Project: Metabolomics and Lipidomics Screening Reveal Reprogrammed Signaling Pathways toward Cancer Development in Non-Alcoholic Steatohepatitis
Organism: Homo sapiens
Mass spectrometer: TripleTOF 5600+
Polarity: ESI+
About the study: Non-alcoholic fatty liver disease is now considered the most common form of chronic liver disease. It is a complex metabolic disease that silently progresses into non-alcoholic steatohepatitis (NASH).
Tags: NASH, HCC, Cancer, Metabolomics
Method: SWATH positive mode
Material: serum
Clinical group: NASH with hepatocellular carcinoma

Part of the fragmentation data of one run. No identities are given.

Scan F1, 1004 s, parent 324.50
79.0538(3)
81.0704(4)
109.0656(20)
125.0596(4)
135.0443(5)
137.0601(7)
149.0598(4)
153.0555(18)
181.0505(100)
182.0527(16)
199.0609(20)
200.0658(3)
255.1237(50)
256.1236(8)
265.2162(3)
275.2018(4)
282.2797(15)
283.2844(4)
293.2112(5)
295.2253(5)
304.3046(3)
311.1889(9)
312.3265(4)
313.2479(3)
314.3443(3)
320.2955(4)
321.2906(4)

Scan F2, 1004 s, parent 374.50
59.0478(8)
85.0271(19)
119.0496(6)
147.1154(3)
149.0237(17)
165.0873(4)
167.0327(5)
173.1546(6)
206.1534(7)
311.2910(3)
313.2355(8)
347.2633(3)
351.1800(43)
351.9239(4)
352.1831(12)
353.1998(6)
355.0724(6)
355.2211(5)
363.1397(5)
364.2666(4)
365.2906(29)
366.2937(10)
367.1519(95)
368.1554(24)
369.1568(17)
371.1290(5)
371.2299(5)
372.3097(100)

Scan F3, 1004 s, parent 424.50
112.8927(25)
147.0708(19)
159.1073(24)
293.2204(18)
321.2698(22)
363.2630(24)
369.2784(40)
370.2845(25)
387.2866(34)
400.2648(21)
403.1534(39)
403.2403(100)
404.2458(22)
405.1169(42)
405.2295(29)
407.1120(18)
408.3061(19)
409.3172(29)
410.2874(23)
411.2800(35)
413.2507(21)
414.2721(24)
415.1526(30)
415.2599(25)
419.2313(26)
420.3083(39)
421.2305(28)
422.2644(21)

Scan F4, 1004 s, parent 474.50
135.1166(6)
147.0666(6)
157.1221(8)
184.0738(24)
195.1373(6)
207.0318(6)
221.0867(7)
281.0475(7)
306.2776(7)
337.2753(100)
338.2763(30)
341.0181(20)
342.0188(7)
417.2408(6)
429.0871(10)
430.0930(6)
445.1229(13)
446.1213(10)
447.1225(6)
457.2357(7)
459.2794(6)
460.2873(43)
461.2910(23)
462.2867(6)
464.3158(9)
465.3384(19)
466.3430(11)
471.2702(6)

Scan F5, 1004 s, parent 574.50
162.9543(5)
184.0735(15)
464.2919(9)
499.2239(28)
501.2110(7)
523.2275(10)
553.2757(5)
554.2039(25)
554.3319(7)
555.1910(23)
555.3086(9)
556.2001(10)
556.3230(5)
557.2889(10)
558.2959(100)
559.2138(6)
559.2963(39)
559.4757(6)
560.2937(19)
561.3134(8)
563.3134(7)
564.2497(26)
565.2531(8)
566.3249(9)
567.3057(7)
568.1624(6)
568.3398(26)
569.3393(26)

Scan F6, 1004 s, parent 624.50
557.1633(10)
558.1677(6)
614.1841(14)
615.1870(6)
616.1758(100)
617.1813(94)
618.1844(24)
619.1837(4)

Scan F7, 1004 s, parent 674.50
610.1432(9)
611.1497(4)
614.1827(9)
615.1900(4)
616.1762(100)
617.1814(59)
618.1855(32)
638.1628(6)
654.1334(28)
655.1353(20)
672.1461(7)

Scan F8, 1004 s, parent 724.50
184.0728(13)
538.1179(7)
610.1418(12)
611.1447(36)
612.1395(15)
616.1779(68)
617.1749(30)
618.1744(8)
648.1083(11)
654.1313(28)
655.1385(100)
656.1359(53)
657.1359(13)
672.1505(6)
673.1406(26)
674.1494(10)
676.1038(8)
692.0945(11)
700.1202(10)
701.1427(63)
702.1395(33)
703.1376(10)
703.3983(6)
703.5703(21)
707.4417(8)
708.4471(7)
710.1071(6)
722.1242(13)

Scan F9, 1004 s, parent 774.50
184.0722(8)
554.2028(10)
555.2074(7)
558.2998(7)
614.1886(12)
616.1732(100)
617.1783(40)
618.1849(15)
654.1282(8)
732.0893(7)
750.0398(11)
751.0584(11)
751.4514(17)
752.0587(9)
752.4617(10)
753.0391(9)
754.4521(16)
757.5314(7)
758.2060(15)
759.2462(13)
760.0835(15)
762.5452(7)
763.4854(9)
766.0082(9)
767.3321(9)
767.5606(7)
768.3381(7)
770.5160(11)

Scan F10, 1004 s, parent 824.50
554.1981(12)
610.1463(15)
614.2005(13)
616.1787(100)
617.1725(34)
618.1874(12)
654.1422(32)
750.0397(21)
766.0157(36)
767.0306(13)
768.0127(14)
776.0447(17)
777.0709(13)
801.3755(13)
806.4540(13)
806.5663(16)
807.5671(11)
808.4849(13)
809.4586(12)
811.5172(10)
812.0339(15)
812.5198(10)
814.5439(21)
816.4546(14)
818.5903(26)
819.3954(16)
819.5793(13)
820.4333(17)

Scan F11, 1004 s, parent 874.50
542.3137(6)
554.2073(12)
555.2067(5)
558.2833(6)
582.2879(5)
614.1888(6)
616.1783(100)
617.1747(40)
618.1890(10)
619.2064(6)
638.1552(5)
654.1165(8)
655.1389(6)
710.4357(6)
750.0540(6)
766.0299(8)
851.2709(11)
858.5304(8)
858.5732(9)
859.5264(6)
862.2885(6)
862.6169(5)
863.5931(5)
868.3062(8)
869.3293(5)
869.4346(6)
870.5611(6)
872.2231(5)

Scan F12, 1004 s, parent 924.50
554.2020(5)
558.2887(3)
602.2099(3)
614.1772(7)
616.1776(100)
617.1791(45)
618.1836(8)
654.1318(9)
655.1373(4)
766.0353(5)
904.3992(5)
915.4662(7)
916.4705(4)
917.4546(3)
922.0216(4)

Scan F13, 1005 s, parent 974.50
478.2870(13)
516.2518(8)
520.3376(7)
554.2033(9)
558.2907(8)
610.1339(10)
614.1788(9)
616.1771(100)
617.1767(55)
618.1696(12)
638.1619(9)
654.1242(46)
655.1443(12)
672.1365(9)
952.3564(12)
954.3398(9)
954.9726(7)
955.5699(15)
956.3467(8)
956.5492(9)
960.1389(8)
962.3241(11)
964.3488(51)
965.3724(32)
966.3481(35)
967.3372(38)
968.3832(8)
971.5568(9)

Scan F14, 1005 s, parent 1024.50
526.2934(7)
554.2035(17)
555.2197(7)
558.2910(18)
614.1783(9)
616.1791(100)
617.1858(43)
618.1846(9)
654.1425(10)
1001.5728(10)
1002.3423(11)
1003.4641(7)
1003.8036(7)
1004.3367(16)
1004.6063(13)
1005.3208(8)
1006.3531(12)
1008.3143(8)
1008.5227(7)
1009.5772(10)
1011.4716(8)
1011.6544(7)
1012.4500(11)
1014.0789(7)
1014.8117(8)
1020.2698(18)
1021.2661(16)
1022.2883(15)

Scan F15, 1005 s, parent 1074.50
554.2101(5)
558.3014(5)
614.1830(8)
615.1948(4)
616.1788(100)
617.1826(46)
618.1806(15)
766.0274(4)
1051.5747(5)
1052.3568(6)
1053.4496(5)
1054.4875(4)
1054.5964(4)
1055.5989(5)
1056.6381(6)
1058.4609(6)
1059.5215(4)
1060.4796(4)
1061.6998(5)
1064.4656(7)
1064.6323(4)
1065.5081(7)
1066.5377(4)
1067.5854(4)
1069.5208(4)
1071.5286(6)
1071.6506(4)
1072.3745(4)

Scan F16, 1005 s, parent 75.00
51.0230(5)
53.0014(13)
53.0390(9)
59.0481(100)
60.0544(3)
61.0292(19)
69.0430(15)
70.0645(4)
72.0800(3)

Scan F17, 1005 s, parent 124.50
58.0656(49)
59.0501(32)
59.0729(16)
65.0380(19)
66.0420(5)
70.0649(7)
72.0824(18)
73.0653(21)
77.0387(9)
84.0435(7)
91.0540(8)
94.0680(9)
100.0765(5)
100.1100(5)
103.0549(11)
108.0803(7)
109.0089(8)
109.0703(9)
110.0073(5)
111.0838(8)
112.0985(6)
114.0644(5)
114.0924(9)
118.0862(100)
119.0874(12)
120.0808(6)
121.0323(18)
122.0966(19)

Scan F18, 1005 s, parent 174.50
55.0528(14)
73.0653(38)
77.0355(16)
93.0631(17)
105.0691(22)
107.0476(24)
107.0784(15)
112.8956(17)
117.0677(25)
130.0638(23)
133.0634(14)
133.0913(22)
135.0425(50)
135.0932(15)
145.1055(21)
146.0918(15)
149.0212(66)
155.0918(17)
156.0765(22)
157.0900(18)
158.0981(26)
158.1514(100)
160.0943(20)
162.1094(19)
163.0382(21)
167.1360(15)
169.0829(20)
172.1022(16)

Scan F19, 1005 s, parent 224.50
55.0539(13)
57.0695(16)
77.0389(15)
91.0546(26)
93.0702(29)
95.0866(21)
119.0844(14)
123.0830(13)
129.0667(28)
131.0860(19)
133.1008(20)
145.1037(15)
149.0233(91)
155.0694(13)
158.0269(18)
159.0669(25)
165.0542(32)
177.0525(21)
185.1136(14)
205.1591(100)
206.1591(20)
207.1644(15)
209.1516(15)
211.2087(16)
217.1074(24)
219.1748(22)
220.1840(35)
222.1137(17)

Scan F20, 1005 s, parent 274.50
57.0708(3)
121.0273(4)
149.0247(100)
150.0276(12)
205.0883(6)
256.3008(10)
270.3180(33)
271.3197(6)

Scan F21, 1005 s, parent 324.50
79.0538(3)
81.0691(7)
109.0635(23)
125.0600(5)
135.0456(4)
137.0603(7)
149.0593(6)
153.0542(17)
181.0501(100)
182.0517(15)
199.0602(22)
255.1236(56)
256.1226(11)
269.2159(3)
275.2000(4)
277.2165(4)
282.2786(11)
283.2859(4)
285.2014(3)
293.2124(5)
304.3018(6)
311.1848(10)
312.3277(4)
314.3476(4)
317.1196(3)

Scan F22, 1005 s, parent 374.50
59.0497(6)
85.0283(15)
119.0481(3)
135.1130(4)
149.0210(13)
173.1538(9)
175.1381(3)
206.1519(7)
266.9963(3)
279.1560(3)
313.2375(10)
331.2513(4)
351.1775(42)
352.1795(9)
353.1926(7)
355.0744(3)
355.2098(4)
365.2910(28)
366.2963(7)
367.1509(100)
367.2371(3)
368.1552(31)
369.1528(17)
370.1585(4)
371.2378(7)
372.3102(100)

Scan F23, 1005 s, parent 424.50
112.8952(15)
119.0842(19)
147.0770(20)
149.0212(14)
185.1150(15)
207.0308(20)
253.1714(15)
295.1046(20)
341.0188(19)
361.2897(14)
369.2810(39)
370.2850(22)
383.2974(24)
387.2867(24)
391.3041(19)
397.3174(14)
403.2477(100)
404.2500(13)
405.1153(27)
405.2432(20)
407.2798(17)
408.2988(18)
409.2863(18)
409.3335(15)
413.2715(22)
415.3206(16)
417.2556(14)
419.3382(15)

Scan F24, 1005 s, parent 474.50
104.1084(5)
135.1181(4)
147.0657(6)
157.1242(7)
184.0750(21)
195.1390(4)
221.0860(7)
263.2376(6)
306.2768(9)
337.2765(100)
338.2796(29)
339.2850(5)
341.0209(15)
342.0178(5)
417.2521(4)
429.0885(8)
445.1212(12)
446.1223(5)
449.2896(5)
457.2312(8)
460.2861(37)
461.2867(19)
462.2821(5)
464.3205(6)
465.3425(11)
466.3537(7)
467.3434(5)
471.2771(6)

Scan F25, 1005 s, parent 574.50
104.1071(9)
184.0726(9)
313.2740(4)
464.2804(4)
499.2209(27)
500.2252(6)
501.2215(5)
523.2182(5)
551.2924(4)
554.2006(18)
555.1941(11)
555.2905(3)
556.2040(4)
558.2950(100)
559.2986(36)
560.2961(22)
561.3002(8)
564.2473(17)
565.2508(4)
567.3063(4)
568.3391(21)
569.3392(10)
571.3041(4)

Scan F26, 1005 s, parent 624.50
557.1636(11)
558.1697(7)
614.1823(15)
615.1868(6)
616.1736(100)
617.1801(85)
618.1847(37)
619.1831(5)

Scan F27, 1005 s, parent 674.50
557.1630(3)
610.1482(8)
611.1382(3)
614.1841(10)
615.1858(5)
616.1763(100)
617.1817(57)
618.1819(15)
638.1588(6)
652.1337(3)
654.1327(25)
655.1385(9)
672.1444(7)

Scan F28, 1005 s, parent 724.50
184.0737(11)
538.1187(7)
610.1484(11)
611.1489(33)
612.1439(12)
616.1741(39)
617.1833(22)
618.1902(7)
648.1030(6)
654.1358(23)
655.1383(100)
656.1360(40)
657.1384(14)
672.1499(8)
673.1456(24)
674.1532(10)
676.1198(8)
677.1178(5)
692.0842(15)
693.0958(5)
700.1343(12)
701.1419(57)
702.1420(23)
703.1478(10)
703.5752(14)
704.5771(8)
707.4293(9)
722.1224(12)

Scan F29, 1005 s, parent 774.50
554.2000(9)
558.3117(7)
616.1813(100)
617.1734(40)
618.1818(14)
654.1346(6)
750.0652(7)
751.4556(18)
752.0477(9)
752.4556(15)
753.4849(6)
754.4298(11)
756.5672(7)
757.3756(6)
758.2343(11)
759.2252(9)
759.3872(6)
760.0622(7)
760.2429(11)
761.1066(10)
762.0590(8)
762.5388(8)
767.0054(7)
767.3116(11)
767.4819(6)
768.3293(8)
768.6856(6)
769.3485(7)

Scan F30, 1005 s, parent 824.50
554.2020(15)
558.2932(15)
560.2854(8)
610.1393(9)
616.1770(100)
617.1746(53)
618.1846(15)
638.1507(11)
654.1302(37)
655.1302(14)
656.1225(11)
672.1351(9)
750.0473(24)
752.0248(10)
766.0336(22)
767.0113(12)
768.0222(16)
776.0582(22)
803.2831(10)
806.5727(15)
809.4375(8)
812.4413(9)
814.5541(11)
816.5021(16)
818.3965(8)
818.5906(9)
820.3834(9)
821.5096(12)

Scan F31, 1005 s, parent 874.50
542.3234(9)
543.3178(5)
554.1998(15)
558.2921(38)
559.3038(8)
614.1841(6)
615.1755(5)
616.1733(100)
617.1810(43)
618.1744(8)
654.1417(7)
750.0516(9)
752.0509(5)
768.0305(5)
825.9819(5)
850.7683(6)
851.2627(5)
851.4578(6)
853.0125(6)
854.5443(6)
857.4245(9)
857.6370(5)
858.5678(5)
862.5076(5)
864.5355(6)
864.6218(5)
865.5502(5)
868.4865(5)

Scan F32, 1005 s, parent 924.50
554.2089(7)
558.2938(8)
614.1812(7)
616.1780(100)
617.1824(46)
618.1739(9)
638.1530(4)
654.1321(8)
655.1379(5)
750.0437(3)
901.4218(3)
903.3956(4)
908.4926(4)
915.4641(7)
920.2741(4)

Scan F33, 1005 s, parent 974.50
478.2886(11)
520.3445(9)
554.2009(9)
558.2982(15)
610.1415(16)
616.1768(100)
617.1807(53)
618.1813(10)
638.1570(9)
639.1700(7)
654.1392(44)
655.1361(20)
657.1306(7)
766.0198(8)
767.0298(7)
768.0117(10)
951.3840(8)
952.3795(8)
953.3563(10)
962.3349(8)
964.3396(42)
965.3557(21)
965.5013(7)
966.3526(45)
967.3458(27)
968.3348(7)
970.4414(11)
972.3593(7)

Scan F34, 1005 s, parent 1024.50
520.3544(10)
526.2931(9)
554.2070(13)
558.2993(25)
559.2982(7)
560.2955(7)
614.1786(8)
616.1756(100)
617.1852(34)
654.1354(10)
655.1414(9)
1002.3218(14)
1003.3860(13)
1003.6206(11)
1004.3337(14)
1005.3182(13)
1006.3412(7)
1007.6952(10)
1008.3455(7)
1010.4575(7)
1010.8512(8)
1012.4727(9)
1013.4408(7)
1015.5241(9)
1019.6146(10)
1020.2852(12)
1021.2795(10)
1022.3948(8)

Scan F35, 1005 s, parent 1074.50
554.1960(5)
558.2932(10)
559.2964(4)
614.1830(12)
616.1752(100)
617.1760(46)
618.1773(11)
654.1353(4)
752.0432(4)
1050.4385(3)
1051.3855(4)
1054.5043(3)
1055.5383(3)
1056.4667(6)
1059.7440(4)
1061.5555(7)
1062.4385(3)
1063.5247(4)
1064.4690(8)
1065.4874(5)
1067.4366(4)
1067.5908(3)
1068.8674(4)
1069.5072(4)
1071.5300(3)
1072.4902(4)

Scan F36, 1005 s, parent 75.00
53.0027(18)
53.0388(5)
59.0497(100)
60.0526(9)
60.0818(4)
61.0293(7)
65.0415(4)
67.0600(4)
69.0453(22)
70.0642(11)
72.0838(5)

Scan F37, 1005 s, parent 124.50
55.0533(5)
58.0645(61)
59.0478(29)
59.0711(23)
60.0468(4)
61.0266(4)
65.0378(15)
67.0459(6)
69.0345(4)
72.0806(11)
73.0643(20)
77.0372(9)
79.0540(7)
83.0528(8)
91.0528(9)
93.0320(5)
93.0556(7)
107.0725(10)
108.0788(5)
109.0082(5)
111.0511(5)
116.0682(3)
117.0943(6)
118.0846(100)
119.0883(8)
120.0545(5)
121.0284(17)
122.0928(15)

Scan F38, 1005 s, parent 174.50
57.0692(20)
65.0370(17)
70.0655(19)
73.0634(21)
77.0373(17)
79.0532(19)
81.0696(19)
102.0897(16)
105.0687(32)
107.0765(16)
109.1022(16)
120.0781(21)
131.0859(16)
133.0643(20)
135.0439(42)
135.0987(24)
146.0741(29)
149.0213(65)
150.0249(16)
152.1436(16)
156.0845(16)
158.0998(21)
158.1542(100)
160.0841(19)
162.1091(30)
163.0400(31)
163.1237(16)
170.0994(23)

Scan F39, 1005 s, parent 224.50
57.0701(16)
77.0376(20)
91.0522(21)
93.0685(35)
95.0845(14)
129.0664(24)
141.0002(21)
145.1015(21)
149.0223(85)
159.0655(29)
163.0988(14)
165.0556(23)
173.0836(20)
177.0533(23)
187.1436(16)
193.1597(15)
203.0606(15)
203.1428(16)
205.1582(100)
206.1614(19)
207.1643(26)
209.1541(20)
211.1616(18)
214.0911(18)
214.2541(14)
217.1057(24)
219.1757(18)
220.1849(29)

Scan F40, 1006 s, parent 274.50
57.0692(3)
121.0281(3)
133.0970(3)
149.0226(100)
150.0253(18)
205.0851(6)
239.1489(3)
251.1744(5)
256.3000(10)
270.3147(35)
271.3169(8)

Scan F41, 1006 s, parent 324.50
79.0539(4)
81.0685(6)
107.0476(3)
109.0639(28)
125.0584(6)
135.0436(6)
137.0588(10)
149.0582(6)
153.0544(24)
181.0495(100)
182.0523(17)
199.0607(21)
200.0672(3)
237.1131(3)
255.1242(48)
256.1266(9)
275.2006(4)
277.2172(6)
279.2349(3)
282.2806(10)
285.2065(5)
293.2083(4)
295.2275(4)
302.2894(3)
304.3026(5)
311.1920(8)
312.3307(5)
314.3376(5)

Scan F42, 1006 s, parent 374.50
59.0482(9)
85.0269(14)
115.1106(5)
121.1020(4)
129.0543(4)
133.0940(4)
135.1152(4)
149.0228(15)
173.1521(11)
175.1347(5)
206.1552(5)
259.2191(4)
313.2347(10)
331.2516(4)
351.1767(41)
352.1828(8)
353.2041(6)
355.0746(5)
363.1416(4)
363.2511(4)
365.2860(35)
366.2961(10)
367.1496(100)
368.1526(33)
369.1506(17)
371.2379(6)
371.3128(4)
372.3095(97)

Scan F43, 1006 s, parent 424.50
112.8945(13)
147.0764(15)
185.1189(18)
347.2768(18)
365.2397(12)
369.2766(31)
385.1479(12)
387.2899(40)
388.3166(13)
389.2725(20)
403.1528(13)
403.2443(100)
404.2483(21)
405.1088(41)
405.2462(32)
406.2802(12)
408.2928(17)
409.1673(18)
409.2561(20)
410.2253(23)
410.3489(18)
411.2203(18)
412.2664(12)
413.2673(15)
413.3420(13)
415.1522(13)
415.2578(13)
422.3203(13)

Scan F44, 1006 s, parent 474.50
147.0653(4)
157.1229(7)
184.0727(19)
221.0850(5)
263.2336(7)
306.2801(10)
337.2733(100)
338.2773(30)
341.0154(11)
369.1202(5)
417.2399(7)
429.0901(9)
445.1187(12)
446.1220(6)
447.1227(6)
451.3000(4)
453.2400(5)
457.2271(10)
460.2828(42)
461.2880(25)
462.1600(7)
462.2994(7)
464.3179(5)
465.3396(17)
466.3419(11)
467.3300(4)
468.3391(5)
469.2374(5)

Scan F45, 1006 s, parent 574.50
104.1063(10)
184.0727(9)
499.2209(31)
500.2244(9)
501.2216(4)
520.3337(4)
554.2002(8)
555.1900(5)
556.1918(3)
558.2921(100)
559.2982(42)
560.2927(21)
561.2951(6)
564.2412(10)
568.3368(29)
569.3375(12)
570.3337(4)

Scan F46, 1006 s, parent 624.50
557.1617(10)
558.1654(6)
614.1818(12)
615.1825(5)
616.1740(100)
617.1793(75)
618.1830(16)
619.1818(4)

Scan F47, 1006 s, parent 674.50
557.1624(3)
610.1428(8)
614.1790(7)
615.1819(4)
616.1749(100)
617.1805(63)
618.1797(15)
638.1612(5)
654.1323(21)
655.1371(8)
672.1416(5)

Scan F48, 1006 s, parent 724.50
184.0746(12)
538.1145(6)
558.2989(12)
610.1426(12)
611.1499(32)
612.1454(16)
616.1796(77)
617.1835(36)
618.1813(10)
648.0992(10)
654.1346(23)
655.1372(100)
656.1340(44)
657.1461(9)
672.1476(7)
673.1461(24)
674.1445(11)
676.1180(10)
692.0894(12)
700.1345(10)
701.1388(58)
702.1315(23)
703.1434(10)
703.5829(14)
704.5771(7)
707.4212(10)
708.4414(6)
722.1149(9)

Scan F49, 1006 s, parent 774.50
554.2228(7)
558.2947(26)
614.1864(8)
615.1908(9)
616.1776(100)
617.1834(42)
618.1714(10)
715.0815(7)
750.0856(8)
751.0637(11)
751.4667(28)
752.0316(11)
752.4557(10)
754.4377(8)
755.6042(9)
756.5580(12)
757.3248(7)
758.2216(17)
759.2313(16)
760.2175(12)
767.3036(14)
768.0443(13)
768.2881(9)
768.5316(7)
769.3788(8)
770.5146(12)
771.2498(11)
771.4114(9)

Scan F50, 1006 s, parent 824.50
478.2949(10)
520.3375(14)
542.3309(15)
554.1983(12)
558.2878(53)
559.3017(14)
610.1512(13)
614.1923(10)
616.1748(100)
617.1740(35)
619.1708(9)
638.1583(15)
654.1287(51)
655.1398(16)
656.1379(16)
672.1408(13)
750.0555(13)
766.0229(26)
767.0204(13)
776.0522(19)
778.0590(11)
806.5681(12)
812.0100(9)
814.5111(12)
815.5652(12)
816.4609(13)
818.5707(12)
822.4754(10)

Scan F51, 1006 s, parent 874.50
542.3182(38)
543.3234(9)
554.1972(7)
558.2910(67)
559.2966(27)
560.2942(12)
614.1735(10)
616.1722(100)
617.1763(51)
618.1771(13)
750.0428(13)
766.0052(9)
768.0181(8)
841.9447(7)
850.7856(6)
851.2590(7)
851.5949(6)
852.2676(6)
854.4836(6)
858.3226(7)
860.4433(8)
861.4609(6)
863.5239(6)
866.4147(7)
867.4651(6)
869.5345(7)
871.4449(7)
871.5445(7)
